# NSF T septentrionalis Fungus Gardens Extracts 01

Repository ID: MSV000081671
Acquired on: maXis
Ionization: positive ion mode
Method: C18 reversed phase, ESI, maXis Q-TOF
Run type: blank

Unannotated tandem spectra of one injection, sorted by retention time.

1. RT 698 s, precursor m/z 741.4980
{198.9055 : 2; 198.9776 : 13; 203.1791 : 3; 207.2106 : 3; 233.1816 : 2; 287.1919 : 2; 288.1965 : 3; 345.3355 : 2; 359.3000 : 3; 367.2992 : 3; 433.3031 : 2; 441.2323 : 2; 461.3663 : 2; 468.2440 : 2; 475.2551 : 3; 497.2301 : 2; 513.3152 : 2; 520.0446 : 3; 565.0099 : 3; 593.3608 : 2; 669.4440 : 2; 670.2172 : 2; 689.3885 : 2; 720.5355 : 3; 721.5247 : 3; 739.4710 : 15; 739.6046 : 4; 741.4966 : 100}

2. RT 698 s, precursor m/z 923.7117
{217.1014 : 3; 223.0595 : 2; 225.0417 : 2; 233.0817 : 2; 239.0924 : 5; 297.0812 : 2; 299.0618 : 4; 301.0586 : 2; 311.2887 : 2; 312.2975 : 3; 355.0683 : 7; 356.0708 : 3; 360.0241 : 3; 372.1079 : 3; 415.0264 : 2; 429.0867 : 3; 430.0862 : 2; 490.0522 : 2; 491.0471 : 2; 534.9773 : 2; 535.9745 : 2; 549.0193 : 3; 623.0331 : 5; 727.4894 : 2; 789.9948 : 2; 869.7115 : 2; 922.0093 : 100; 923.7187 : 20}

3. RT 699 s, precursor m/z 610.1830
{221.0852 : 17; 226.0341 : 8; 239.0930 : 56; 240.0899 : 26; 241.0922 : 13; 266.9933 : 11; 268.0014 : 8; 268.9778 : 11; 270.9709 : 7; 281.0495 : 25; 285.0089 : 57; 286.0089 : 22; 299.0589 : 51; 300.0636 : 15; 344.9627 : 10; 345.9742 : 14; 355.0700 : 100; 356.0699 : 29; 357.0627 : 11; 357.1079 : 11; 373.0724 : 9; 374.0783 : 11; 400.9852 : 21; 415.0338 : 19; 417.0306 : 7; 418.9999 : 20; 419.9980 : 8; 607.6035 : 8}

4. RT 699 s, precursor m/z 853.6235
{187.0347 : 9; 251.0869 : 10; 251.1960 : 15; 259.2048 : 10; 261.1846 : 14; 283.2594 : 17; 299.0526 : 10; 300.0557 : 13; 311.2957 : 15; 312.2947 : 11; 355.0691 : 34; 356.0656 : 12; 417.2413 : 8; 431.0779 : 16; 567.3745 : 8; 699.5840 : 13; 727.4797 : 35; 728.4986 : 17; 734.6552 : 16; 735.6624 : 24; 740.4462 : 10; 783.8510 : 12; 807.9831 : 31; 808.6991 : 12; 818.6666 : 10; 832.6169 : 9; 851.5627 : 9; 853.6200 : 100}

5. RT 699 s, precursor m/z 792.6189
{195.0030 : 19; 237.0785 : 16; 255.9963 : 8; 311.0972 : 8; 355.0660 : 21; 359.0263 : 21; 433.0965 : 7; 479.9674 : 7; 516.3842 : 9; 565.3364 : 10; 605.3777 : 9; 627.4828 : 10; 706.4954 : 13; 709.5881 : 8; 727.4813 : 15; 728.4886 : 15; 729.4703 : 8; 731.4487 : 7; 731.5914 : 11; 732.6111 : 13; 733.6164 : 8; 734.6605 : 100; 735.6657 : 50; 736.6688 : 20; 750.5133 : 8; 789.5374 : 10; 789.5749 : 9; 792.6104 : 9}

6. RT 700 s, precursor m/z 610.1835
{223.0665 : 9; 225.0413 : 8; 239.0918 : 32; 241.0984 : 12; 266.9972 : 25; 267.9969 : 8; 281.0507 : 17; 283.0264 : 8; 285.0110 : 59; 286.0098 : 16; 287.0011 : 19; 299.0646 : 39; 300.0688 : 20; 301.0629 : 12; 303.0251 : 11; 343.0027 : 8; 344.9906 : 7; 355.0695 : 100; 356.0699 : 49; 357.0673 : 22; 374.0830 : 8; 400.9853 : 9; 401.9752 : 12; 402.9804 : 16; 415.0396 : 25; 416.0400 : 9; 418.9920 : 40; 420.0069 : 13}

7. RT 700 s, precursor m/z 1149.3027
{223.0635 : 34; 224.0581 : 8; 225.0429 : 19; 239.0950 : 7; 281.0476 : 12; 285.0101 : 14; 297.0793 : 9; 299.0628 : 37; 300.0628 : 11; 301.0536 : 5; 341.0099 : 6; 355.0679 : 100; 356.0707 : 32; 357.0687 : 20; 359.0302 : 20; 360.0249 : 6; 371.1009 : 60; 372.0988 : 15; 373.0909 : 16; 375.0724 : 7; 415.0412 : 11; 429.0886 : 55; 430.0891 : 24; 431.0836 : 14; 445.1180 : 8; 446.1208 : 10; 503.1032 : 7; 563.0787 : 6}

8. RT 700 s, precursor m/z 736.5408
{238.1063 : 7; 259.0186 : 7; 275.2727 : 7; 283.2573 : 9; 293.2020 : 7; 315.2012 : 8; 467.2399 : 11; 468.2383 : 11; 475.2644 : 7; 540.5146 : 10; 551.4869 : 7; 579.3546 : 18; 580.3622 : 13; 593.3731 : 35; 594.3801 : 42; 619.5084 : 8; 667.5557 : 9; 678.5806 : 7; 716.5828 : 8; 717.4980 : 7; 719.5200 : 100; 719.8315 : 7; 720.5177 : 60; 720.5866 : 9; 721.5128 : 16; 732.5935 : 7; 733.5883 : 11; 734.6616 : 18}

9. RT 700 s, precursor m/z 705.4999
{231.1923 : 7; 251.0417 : 9; 283.2606 : 9; 285.0118 : 6; 327.0801 : 34; 335.2228 : 5; 337.1067 : 5; 361.0217 : 5; 377.1855 : 8; 439.2087 : 5; 453.2191 : 91; 454.2138 : 13; 501.3108 : 7; 510.3285 : 5; 510.4593 : 7; 539.8334 : 7; 552.5221 : 5; 579.3566 : 100; 579.9874 : 5; 580.3613 : 37; 581.3523 : 7; 590.5104 : 5; 647.6108 : 6; 667.5656 : 6; 670.5201 : 7; 701.6368 : 6; 702.9227 : 5; 705.5048 : 54}

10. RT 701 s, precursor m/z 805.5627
{198.9871 : 10; 239.0422 : 9; 246.0327 : 15; 293.0768 : 8; 301.1675 : 11; 385.2191 : 11; 405.2140 : 9; 441.2348 : 12; 447.3959 : 9; 591.5625 : 22; 615.6020 : 9; 629.5335 : 10; 631.5632 : 13; 637.2784 : 13; 647.3969 : 12; 733.6613 : 8; 734.5981 : 11; 734.6604 : 100; 735.6707 : 35; 736.6633 : 9; 737.5803 : 9; 745.6030 : 12; 750.5046 : 9; 766.6329 : 9; 784.2088 : 22; 801.6094 : 15; 802.6608 : 16; 803.6398 : 21}

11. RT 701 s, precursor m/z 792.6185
{279.2560 : 10; 299.0630 : 14; 344.0117 : 13; 356.0872 : 11; 360.0214 : 8; 375.3214 : 11; 407.2986 : 10; 417.0241 : 11; 493.3948 : 12; 516.3323 : 9; 527.1890 : 9; 591.4747 : 11; 604.5511 : 9; 706.9460 : 9; 727.4706 : 30; 728.4983 : 9; 728.6908 : 9; 731.6086 : 21; 732.6064 : 24; 733.6201 : 9; 734.6622 : 100; 735.6726 : 75; 736.6697 : 14; 789.4628 : 9; 789.6819 : 17; 789.7376 : 11; 790.6204 : 11; 790.7108 : 14}

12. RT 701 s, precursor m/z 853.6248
{191.1791 : 5; 216.9821 : 5; 283.2644 : 6; 284.2597 : 7; 310.2907 : 5; 355.0619 : 10; 356.0626 : 4; 359.0270 : 10; 368.2522 : 5; 373.1143 : 5; 413.2528 : 5; 429.0935 : 10; 431.2552 : 5; 441.2251 : 5; 445.3589 : 5; 451.3232 : 7; 719.5261 : 7; 727.2739 : 7; 727.4797 : 40; 728.5100 : 5; 729.4985 : 5; 734.6650 : 14; 739.5988 : 6; 812.9893 : 5; 832.6458 : 8; 851.5244 : 11; 851.7380 : 7; 853.6195 : 100}

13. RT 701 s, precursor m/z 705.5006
{224.0635 : 7; 255.1597 : 9; 265.1743 : 7; 280.0298 : 8; 327.0790 : 90; 328.0914 : 9; 355.0602 : 9; 357.0657 : 17; 359.0203 : 9; 360.0376 : 8; 366.3690 : 9; 376.3503 : 8; 404.4178 : 8; 409.3692 : 9; 453.2162 : 70; 454.2211 : 32; 551.5142 : 15; 566.3527 : 9; 579.3607 : 100; 580.2154 : 8; 580.3562 : 35; 581.3666 : 11; 591.4341 : 8; 619.5777 : 10; 702.4959 : 9; 703.5524 : 9; 703.6572 : 10; 705.5035 : 73}

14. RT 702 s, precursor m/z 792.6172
{198.9717 : 11; 223.0811 : 9; 239.0352 : 12; 357.0693 : 12; 371.1266 : 12; 372.1000 : 13; 373.0763 : 10; 396.2430 : 11; 486.3121 : 10; 508.9814 : 13; 582.3710 : 12; 603.5342 : 11; 705.5065 : 9; 706.5467 : 12; 723.6166 : 11; 727.4821 : 38; 729.5089 : 9; 731.6251 : 27; 732.5873 : 18; 733.6168 : 10; 734.6605 : 100; 735.6668 : 21; 739.4363 : 15; 773.4078 : 17; 777.0789 : 13; 789.6306 : 13; 790.4757 : 19; 790.7383 : 10}

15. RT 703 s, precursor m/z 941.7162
{208.8874 : 12; 220.0396 : 15; 305.1472 : 18; 309.1834 : 14; 376.2757 : 38; 405.2010 : 12; 419.2296 : 12; 482.3039 : 19; 524.4627 : 16; 537.4884 : 13; 589.5065 : 14; 592.6915 : 13; 643.4217 : 16; 643.4578 : 15; 729.4822 : 14; 773.5801 : 17; 821.0114 : 15; 842.6049 : 13; 869.4973 : 16; 882.7502 : 17; 882.7912 : 13; 886.7017 : 16; 937.7532 : 30; 937.7962 : 16; 938.7612 : 38; 939.7757 : 40; 940.1934 : 13; 941.7252 : 100}

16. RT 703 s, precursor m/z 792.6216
{175.1448 : 9; 194.9997 : 13; 237.0645 : 10; 258.2211 : 8; 317.0975 : 8; 359.0320 : 11; 361.0287 : 10; 380.7516 : 10; 466.3297 : 8; 493.2592 : 9; 502.5057 : 8; 633.4998 : 8; 697.5715 : 8; 705.5104 : 14; 720.6431 : 8; 727.4858 : 19; 727.6086 : 9; 731.4953 : 7; 731.5820 : 8; 732.5991 : 12; 733.6210 : 10; 734.6640 : 100; 735.6594 : 59; 736.6660 : 8; 737.5056 : 10; 762.6003 : 12; 789.6171 : 11; 790.7029 : 10}

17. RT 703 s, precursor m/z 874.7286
{261.2173 : 22; 283.2643 : 32; 309.2753 : 42; 309.3043 : 27; 310.2843 : 48; 311.2905 : 66; 337.3060 : 20; 358.1300 : 15; 381.2027 : 21; 388.3612 : 16; 443.3729 : 15; 593.2677 : 16; 703.5588 : 18; 705.6137 : 17; 712.5864 : 15; 729.5458 : 22; 738.6170 : 23; 741.4859 : 16; 742.5071 : 17; 744.4520 : 15; 747.6318 : 15; 764.5765 : 15; 802.6663 : 18; 816.4890 : 17; 857.6658 : 15; 871.7141 : 31; 872.7447 : 25; 874.7186 : 100}

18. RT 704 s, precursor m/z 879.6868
{181.9502 : 12; 219.2147 : 9; 237.0891 : 7; 245.0964 : 7; 309.2789 : 16; 309.3351 : 10; 310.2845 : 8; 311.2925 : 19; 347.2900 : 9; 355.0332 : 10; 370.0774 : 8; 412.3659 : 7; 585.4840 : 8; 599.2697 : 6; 610.3063 : 7; 706.6272 : 8; 710.4824 : 9; 736.0012 : 6; 741.5128 : 27; 742.4999 : 15; 754.9164 : 7; 762.6185 : 10; 820.6564 : 12; 875.6971 : 10; 875.7103 : 13; 876.6641 : 8; 877.5399 : 11; 879.6915 : 100}

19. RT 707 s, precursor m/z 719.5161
{167.9935 : 8; 195.0036 : 100; 233.1570 : 10; 327.0759 : 33; 328.0780 : 11; 391.1993 : 11; 453.2152 : 60; 454.2190 : 14; 456.3066 : 10; 462.2476 : 21; 467.2400 : 10; 468.2397 : 11; 523.4651 : 34; 545.4531 : 10; 546.4609 : 15; 552.3314 : 8; 563.4449 : 8; 579.3593 : 80; 580.3647 : 22; 593.3718 : 43; 593.4310 : 10; 594.3758 : 12; 705.4984 : 50; 706.5056 : 16; 716.4061 : 14; 717.4554 : 32; 717.5838 : 14; 719.5233 : 90}

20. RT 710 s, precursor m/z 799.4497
{195.0099 : 14; 223.1356 : 7; 231.0562 : 9; 253.0509 : 10; 261.2140 : 10; 288.2218 : 13; 300.2013 : 9; 311.1797 : 8; 375.1130 : 8; 405.3693 : 8; 409.3369 : 7; 429.3323 : 8; 453.2133 : 8; 651.6277 : 7; 685.4521 : 8; 706.5068 : 8; 709.6822 : 7; 731.5884 : 7; 733.6384 : 10; 734.6732 : 8; 739.4570 : 27; 740.4546 : 8; 741.4921 : 100; 741.5930 : 15; 742.4977 : 29; 744.0984 : 8; 746.6360 : 7; 795.5936 : 7}

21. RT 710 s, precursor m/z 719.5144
{195.0023 : 100; 196.0321 : 8; 240.8560 : 7; 327.0866 : 11; 453.2162 : 60; 461.2034 : 9; 462.2514 : 8; 467.2295 : 15; 475.2492 : 9; 523.4673 : 25; 524.4726 : 14; 545.4553 : 17; 549.3643 : 8; 551.4005 : 10; 579.3562 : 76; 580.3528 : 24; 593.3746 : 44; 594.3829 : 11; 654.5437 : 7; 654.5858 : 7; 705.4932 : 41; 706.4930 : 11; 706.5316 : 8; 716.4840 : 10; 717.4698 : 16; 717.6083 : 8; 717.6806 : 8; 719.5185 : 63}

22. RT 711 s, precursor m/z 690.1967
{222.0842 : 22; 225.0421 : 100; 226.0418 : 24; 227.0314 : 26; 239.0979 : 52; 241.0901 : 80; 285.0086 : 35; 286.0056 : 28; 305.0172 : 21; 341.0207 : 27; 342.0265 : 22; 343.0173 : 73; 344.0133 : 35; 345.0167 : 31; 355.0669 : 26; 356.0683 : 33; 357.0626 : 68; 359.0266 : 67; 360.0289 : 73; 361.0282 : 84; 362.0210 : 80; 364.0230 : 24; 375.0827 : 22; 402.9841 : 50; 421.9962 : 34; 430.0863 : 44; 431.0868 : 82; 432.0970 : 35}

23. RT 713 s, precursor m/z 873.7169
{215.1607 : 11; 301.2202 : 12; 309.2779 : 10; 311.2906 : 41; 337.3022 : 9; 345.2288 : 14; 390.3280 : 9; 422.3285 : 9; 462.3547 : 8; 487.2980 : 9; 492.1113 : 10; 517.0634 : 9; 584.5934 : 10; 591.4748 : 9; 593.2597 : 12; 599.3218 : 9; 613.5239 : 10; 614.4560 : 12; 643.0088 : 14; 692.6145 : 11; 705.4999 : 9; 742.5070 : 11; 806.4687 : 9; 809.5920 : 10; 815.6013 : 9; 869.7241 : 9; 870.7335 : 10; 873.7057 : 100}

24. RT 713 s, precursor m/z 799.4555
{195.0029 : 13; 196.0178 : 10; 283.2574 : 6; 322.2133 : 6; 391.0107 : 12; 441.3844 : 8; 453.3400 : 8; 457.2862 : 6; 461.2088 : 10; 491.3473 : 12; 533.1850 : 7; 545.3364 : 8; 546.3651 : 9; 579.4781 : 8; 643.5271 : 7; 699.0289 : 8; 739.4362 : 47; 740.4487 : 13; 740.5966 : 12; 741.5007 : 100; 741.6753 : 9; 742.5039 : 46; 742.6641 : 9; 743.4889 : 10; 757.6056 : 8; 759.6245 : 7; 782.5860 : 13; 796.2509 : 8}

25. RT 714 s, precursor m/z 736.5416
{195.0107 : 4; 198.9777 : 3; 217.0011 : 2; 290.1755 : 2; 295.2153 : 2; 302.2432 : 2; 327.0747 : 5; 402.1986 : 2; 453.2194 : 7; 454.2169 : 2; 467.2306 : 4; 477.3431 : 2; 480.3289 : 2; 497.2314 : 2; 505.3380 : 2; 579.3600 : 20; 580.3625 : 9; 593.3765 : 23; 594.3732 : 8; 701.5945 : 3; 719.5141 : 100; 719.9217 : 2; 720.5194 : 34; 721.5242 : 11; 733.5593 : 2; 733.6107 : 2; 734.5544 : 2; 734.6331 : 4}

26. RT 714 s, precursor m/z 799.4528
{191.0654 : 13; 209.0850 : 12; 237.2229 : 8; 258.0463 : 8; 377.3604 : 12; 384.1377 : 11; 481.3799 : 9; 509.4104 : 8; 539.0427 : 8; 589.5020 : 9; 604.5265 : 11; 605.5312 : 9; 619.3469 : 8; 627.5198 : 10; 657.6221 : 10; 664.8518 : 11; 731.6572 : 10; 737.4840 : 8; 739.4508 : 24; 740.4570 : 22; 741.5023 : 100; 742.4852 : 45; 743.5189 : 10; 756.6060 : 9; 766.6340 : 10; 796.6266 : 8; 797.4280 : 12; 797.5259 : 13}

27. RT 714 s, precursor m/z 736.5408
{251.0488 : 5; 295.1823 : 3; 337.1871 : 2; 453.2137 : 12; 454.2205 : 6; 467.2389 : 10; 468.2330 : 2; 475.2498 : 3; 481.3636 : 2; 575.5144 : 2; 576.5060 : 2; 577.5095 : 2; 579.3562 : 15; 580.3619 : 11; 593.3765 : 25; 594.3772 : 12; 595.3737 : 4; 625.5272 : 3; 654.2794 : 2; 697.5517 : 2; 701.6054 : 2; 719.3840 : 2; 719.5107 : 100; 720.5175 : 63; 721.5193 : 14; 722.5205 : 2; 733.5634 : 8; 734.5674 : 2}

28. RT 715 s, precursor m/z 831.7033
{190.1691 : 18; 257.1281 : 15; 285.0152 : 17; 287.1239 : 13; 309.2744 : 36; 310.2798 : 32; 311.2960 : 31; 312.2197 : 12; 371.2408 : 15; 453.2423 : 14; 548.5168 : 15; 579.3542 : 47; 579.4163 : 14; 579.7496 : 12; 580.3727 : 25; 705.5117 : 52; 713.3748 : 14; 715.6240 : 15; 719.5127 : 20; 720.5071 : 17; 727.4670 : 13; 765.4548 : 15; 769.5294 : 14; 827.7500 : 13; 828.6870 : 16; 829.5669 : 25; 829.6599 : 21; 831.6965 : 100}

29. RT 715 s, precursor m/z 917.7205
{203.1384 : 13; 237.0737 : 16; 319.2224 : 18; 454.3907 : 13; 488.3444 : 10; 510.4444 : 11; 517.3497 : 12; 598.5004 : 10; 601.0322 : 11; 601.5139 : 16; 625.2148 : 16; 629.4611 : 13; 638.4684 : 17; 661.5569 : 12; 727.4984 : 11; 736.4941 : 11; 739.4359 : 14; 741.5121 : 29; 743.4988 : 17; 750.5847 : 12; 761.6257 : 10; 777.5198 : 12; 791.6311 : 15; 847.6439 : 14; 856.7004 : 10; 901.7199 : 11; 914.7230 : 9; 917.7275 : 100}

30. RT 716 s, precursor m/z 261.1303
{183.0899 : 6; 184.0987 : 17; 188.1083 : 7; 259.1941 : 6; 261.1301 : 100}

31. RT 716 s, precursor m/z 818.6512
{183.1429 : 3; 215.1627 : 3; 240.1657 : 2; 272.2688 : 4; 281.1386 : 3; 295.2010 : 3; 306.1330 : 9; 334.1197 : 3; 372.2476 : 4; 418.2559 : 4; 438.2808 : 5; 482.2680 : 2; 514.4589 : 3; 538.2856 : 3; 540.3650 : 4; 550.4058 : 8; 550.5725 : 3; 594.4023 : 14; 595.3933 : 3; 596.4124 : 3; 631.5657 : 2; 704.6592 : 4; 706.5215 : 35; 707.5285 : 20; 708.5394 : 6; 752.4825 : 3; 815.6628 : 3; 818.6503 : 100}

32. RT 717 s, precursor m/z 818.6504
{210.0892 : 3; 239.0962 : 3; 306.1295 : 3; 418.2595 : 3; 428.2495 : 3; 436.2726 : 3; 438.2874 : 2; 482.2700 : 3; 483.2804 : 3; 536.2397 : 2; 548.3950 : 3; 550.3967 : 3; 558.4007 : 3; 576.3948 : 3; 594.4053 : 4; 595.4156 : 4; 662.5572 : 4; 693.6534 : 2; 705.6295 : 2; 706.5275 : 23; 707.5258 : 13; 753.4639 : 3; 758.6826 : 3; 783.5444 : 3; 815.2348 : 2; 816.4954 : 2; 816.6424 : 2; 818.6500 : 100}

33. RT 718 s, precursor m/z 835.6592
{232.9306 : 10; 248.0794 : 6; 311.2946 : 6; 312.2906 : 6; 353.0443 : 6; 362.3470 : 7; 434.1820 : 5; 481.1974 : 6; 531.0174 : 9; 552.2740 : 6; 571.4718 : 5; 626.0032 : 5; 678.1378 : 5; 679.3593 : 5; 719.5104 : 8; 740.9494 : 8; 763.7966 : 5; 767.4189 : 5; 775.5750 : 5; 778.6816 : 6; 779.6754 : 10; 830.9797 : 5; 831.7086 : 8; 832.6299 : 6; 832.7210 : 34; 833.5802 : 6; 833.7232 : 32; 835.6574 : 100}

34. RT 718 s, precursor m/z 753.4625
{198.9708 : 33; 251.2381 : 14; 291.1504 : 15; 319.2218 : 12; 330.1797 : 11; 373.3222 : 16; 385.2438 : 13; 401.2043 : 26; 409.3150 : 24; 487.8217 : 21; 495.4218 : 12; 496.2794 : 13; 497.2397 : 12; 519.4740 : 14; 533.4428 : 12; 575.5038 : 27; 580.3877 : 15; 598.4835 : 13; 627.5759 : 12; 653.5628 : 17; 685.5278 : 12; 690.6499 : 13; 718.5775 : 12; 718.6149 : 12; 720.5396 : 11; 749.6110 : 23; 751.4750 : 27; 753.4681 : 100}

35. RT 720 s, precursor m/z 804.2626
{207.0335 : 2; 223.0618 : 3; 225.0393 : 3; 228.0189 : 2; 237.0783 : 100; 238.0811 : 27; 239.0789 : 11; 241.0750 : 2; 301.1782 : 1; 311.0944 : 11; 312.0919 : 1; 313.2795 : 1; 355.0688 : 3; 387.1911 : 1; 469.3536 : 1; 533.1488 : 1; 533.5883 : 2; 632.5547 : 1; 655.0270 : 2; 695.6601 : 1; 737.4837 : 2; 741.4904 : 4; 741.7166 : 2; 742.5006 : 3; 747.6182 : 2; 801.6183 : 3; 801.6588 : 4; 802.6257 : 2}

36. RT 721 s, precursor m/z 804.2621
{207.0686 : 1; 223.0640 : 3; 225.0424 : 2; 237.0788 : 100; 238.0793 : 17; 239.0781 : 10; 255.0891 : 1; 299.0633 : 1; 311.0971 : 10; 312.0946 : 2; 313.1018 : 1; 355.0630 : 1; 739.4487 : 1}

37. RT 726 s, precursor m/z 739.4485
{198.9741 : 36; 199.9794 : 3; 201.0084 : 2; 216.9861 : 3; 255.2081 : 2; 287.1980 : 4; 423.1890 : 5; 453.2249 : 2; 455.2326 : 2; 461.1982 : 2; 467.2314 : 2; 475.2429 : 4; 497.2267 : 12; 549.4869 : 6; 550.4828 : 4; 551.5021 : 4; 577.5151 : 3; 580.3600 : 2; 593.3723 : 4; 597.4808 : 3; 599.5084 : 6; 697.4792 : 2; 719.5114 : 8; 720.5178 : 4; 736.4752 : 3; 736.5166 : 2; 737.4971 : 3; 739.4500 : 100}

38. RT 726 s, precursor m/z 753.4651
{182.0783 : 3; 198.9736 : 31; 199.0034 : 3; 261.1545 : 3; 268.2121 : 3; 313.9616 : 2; 402.2086 : 3; 409.3761 : 3; 455.2052 : 2; 475.2491 : 10; 498.2200 : 3; 511.2374 : 3; 537.4872 : 2; 561.4766 : 3; 563.5286 : 3; 575.5012 : 5; 578.5375 : 3; 592.5295 : 2; 611.4988 : 3; 631.5629 : 3; 693.4410 : 2; 697.4940 : 2; 712.4909 : 5; 736.5969 : 2; 750.4922 : 4; 751.4471 : 10; 751.5254 : 4; 753.4641 : 100}

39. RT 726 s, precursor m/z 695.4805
{207.2132 : 6; 225.9455 : 4; 263.2333 : 3; 268.2578 : 3; 299.2585 : 11; 369.0091 : 3; 396.1817 : 4; 410.3773 : 3; 415.2021 : 3; 416.2326 : 7; 456.2769 : 7; 523.4709 : 100; 524.4731 : 41; 537.4808 : 5; 551.5025 : 63; 552.5092 : 35; 553.5086 : 3; 567.5264 : 3; 575.5081 : 9; 577.5125 : 7; 578.5210 : 5; 597.4850 : 22; 598.4948 : 4; 599.4902 : 10; 600.1608 : 4; 629.5015 : 3; 692.7003 : 4; 693.4342 : 8}

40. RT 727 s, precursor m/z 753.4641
{191.9947 : 3; 195.0061 : 2; 198.9742 : 26; 200.9767 : 3; 216.9244 : 3; 216.9871 : 6; 266.8444 : 3; 285.2362 : 3; 301.2133 : 3; 310.8282 : 3; 369.2580 : 4; 418.9391 : 4; 423.1899 : 6; 442.3434 : 3; 444.2492 : 3; 447.2833 : 3; 475.2243 : 4; 552.1069 : 3; 575.5107 : 6; 578.5086 : 4; 579.5430 : 3; 584.3965 : 4; 597.4802 : 6; 616.5204 : 3; 713.9716 : 4; 750.5179 : 4; 751.4696 : 8; 753.4618 : 100}

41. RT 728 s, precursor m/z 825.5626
{185.0777 : 10; 189.1586 : 8; 195.0019 : 100; 198.9724 : 19; 216.9201 : 8; 226.9510 : 22; 280.8974 : 10; 294.9395 : 7; 348.8952 : 9; 410.8597 : 8; 419.2035 : 7; 455.2545 : 7; 466.4769 : 7; 484.7777 : 7; 631.5605 : 17; 632.5856 : 11; 654.5492 : 10; 672.5754 : 11; 686.4805 : 7; 739.4488 : 12; 753.4584 : 17; 754.4653 : 14; 755.4750 : 8; 757.3740 : 9; 760.4651 : 8; 764.4995 : 7; 822.6106 : 8; 825.5637 : 13}

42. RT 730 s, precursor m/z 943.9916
{239.2435 : 8; 264.2682 : 16; 349.0024 : 15; 370.9843 : 12; 371.1248 : 9; 434.6964 : 10; 437.2686 : 9; 470.4578 : 9; 539.7318 : 13; 563.5111 : 8; 569.9481 : 9; 585.6508 : 7; 622.3226 : 9; 646.6174 : 9; 664.6196 : 15; 665.6363 : 19; 666.6270 : 17; 670.4332 : 10; 682.6336 : 100; 682.7799 : 7; 683.6389 : 52; 684.6301 : 10; 721.4506 : 9; 784.5676 : 8; 885.4392 : 8; 940.5659 : 12; 941.5992 : 8; 944.0004 : 18}

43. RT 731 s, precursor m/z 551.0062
{178.8777 : 76; 184.0763 : 38; 223.0879 : 56; 232.2177 : 64; 272.1422 : 75; 276.2031 : 43; 302.1957 : 53; 327.1631 : 68; 366.0101 : 48; 383.9632 : 68; 385.4646 : 47; 385.9672 : 89; 387.4703 : 61; 394.4681 : 52; 397.9691 : 53; 404.4688 : 100; 406.8157 : 51; 415.9806 : 46; 431.9471 : 70; 433.9562 : 50; 456.2874 : 62; 464.7485 : 47; 485.1863 : 64; 499.1594 : 43; 523.9749 : 46; 528.4768 : 67; 545.9558 : 70}

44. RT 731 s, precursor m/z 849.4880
{190.0495 : 5; 194.9999 : 3; 299.2603 : 100; 300.2621 : 19; 301.2630 : 10; 327.0349 : 3; 336.3104 : 5; 364.9379 : 4; 435.2489 : 8; 470.7451 : 4; 523.4658 : 9; 524.4674 : 9; 524.5094 : 3; 544.9423 : 3; 556.9680 : 4; 558.1600 : 5; 576.5090 : 5; 591.0948 : 4; 604.5372 : 4; 675.9702 : 3; 716.9052 : 4; 738.3060 : 4; 745.4024 : 3; 807.9989 : 83; 808.1638 : 4; 808.9946 : 15; 810.0044 : 5; 810.0593 : 5}

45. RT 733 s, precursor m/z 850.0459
{174.9499 : 5; 198.9323 : 4; 234.9747 : 5; 236.8755 : 6; 285.2437 : 5; 299.2600 : 41; 300.2574 : 17; 301.2631 : 5; 352.7758 : 5; 465.3594 : 4; 523.4684 : 12; 524.4855 : 17; 528.8712 : 6; 562.8282 : 5; 563.2598 : 5; 573.8699 : 5; 630.7026 : 5; 649.6298 : 5; 661.0503 : 4; 676.0133 : 5; 696.0149 : 8; 706.8281 : 5; 739.7560 : 4; 771.3795 : 4; 808.0068 : 100; 809.0056 : 30; 810.0068 : 6; 830.7094 : 4}

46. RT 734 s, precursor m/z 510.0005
{250.9181 : 29; 250.9439 : 32; 266.1707 : 33; 273.0322 : 32; 283.8222 : 38; 304.7868 : 29; 321.9613 : 40; 322.7945 : 30; 323.0273 : 28; 358.8429 : 30; 378.2990 : 28; 380.9791 : 36; 386.4716 : 100; 386.9666 : 29; 395.4815 : 75; 418.8924 : 30; 424.4585 : 53; 433.4812 : 42; 433.7908 : 30; 433.9299 : 40; 442.4873 : 29; 451.4976 : 35; 454.0709 : 33; 454.7987 : 37; 488.7484 : 29; 495.8604 : 30; 501.1186 : 31; 507.4940 : 37}

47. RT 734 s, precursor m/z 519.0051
{218.9133 : 29; 250.9385 : 34; 266.9090 : 40; 283.0067 : 48; 301.0069 : 31; 321.1178 : 37; 330.8069 : 34; 333.2902 : 32; 334.9128 : 30; 336.4046 : 59; 368.9670 : 65; 370.1505 : 32; 387.2432 : 42; 395.4852 : 62; 402.8887 : 33; 408.7435 : 55; 411.8675 : 42; 424.4823 : 30; 427.6919 : 29; 431.8564 : 31; 433.4774 : 70; 442.4870 : 100; 458.2284 : 33; 474.6740 : 40; 486.2917 : 50; 498.4912 : 37; 504.1676 : 36; 509.7408 : 29}

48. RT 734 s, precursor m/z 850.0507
{243.2283 : 4; 248.9003 : 3; 266.9124 : 4; 299.2558 : 18; 300.2589 : 7; 300.2988 : 3; 344.8740 : 8; 356.3210 : 4; 449.1852 : 3; 470.9862 : 3; 497.0055 : 3; 518.2203 : 4; 523.4714 : 8; 527.0837 : 3; 551.4507 : 4; 558.2933 : 3; 608.2427 : 3; 611.2198 : 4; 675.9671 : 4; 701.0022 : 3; 706.5076 : 3; 720.7779 : 3; 766.3908 : 3; 770.5746 : 4; 808.0000 : 100; 808.3445 : 3; 808.9982 : 22; 822.2556 : 3}

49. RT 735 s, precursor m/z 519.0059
{250.9350 : 25; 279.9993 : 39; 302.9230 : 25; 310.8382 : 20; 312.9562 : 24; 321.9260 : 21; 336.8839 : 21; 339.9825 : 27; 349.8497 : 25; 363.7939 : 29; 366.2770 : 20; 366.3681 : 28; 368.9650 : 20; 378.8075 : 19; 395.4876 : 100; 404.4810 : 20; 414.4605 : 21; 424.4724 : 93; 433.4864 : 59; 442.4845 : 38; 443.1504 : 23; 449.7411 : 22; 451.4950 : 59; 451.9843 : 21; 452.6827 : 23; 461.1880 : 20; 480.4806 : 47; 505.1617 : 19}

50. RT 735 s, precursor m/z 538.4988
{206.9285 : 73; 224.9369 : 73; 248.9982 : 61; 250.9412 : 58; 293.9742 : 88; 299.0711 : 84; 315.9364 : 52; 321.7772 : 62; 346.9784 : 55; 348.7773 : 61; 354.7545 : 100; 360.9185 : 62; 364.8273 : 58; 391.8069 : 68; 395.4841 : 82; 400.8181 : 78; 414.4709 : 62; 431.8039 : 91; 441.9642 : 58; 442.4838 : 74; 464.1017 : 78; 480.4602 : 68; 480.9144 : 80; 483.6793 : 58; 500.7076 : 66; 509.0503 : 57; 517.7629 : 53; 526.9838 : 60}

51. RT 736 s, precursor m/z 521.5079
{189.0792 : 15; 209.0918 : 15; 222.9549 : 14; 284.2904 : 21; 296.9950 : 16; 302.9604 : 15; 317.8347 : 16; 368.9750 : 15; 370.4087 : 15; 395.4807 : 49; 395.9847 : 22; 402.6942 : 13; 407.2256 : 24; 416.8892 : 13; 424.4757 : 100; 432.4822 : 14; 433.4846 : 19; 433.9708 : 15; 434.7153 : 14; 442.4853 : 30; 451.4901 : 17; 452.4909 : 21; 456.3292 : 13; 470.4815 : 13; 480.4745 : 20; 480.9767 : 15; 489.4850 : 15; 509.9115 : 22}
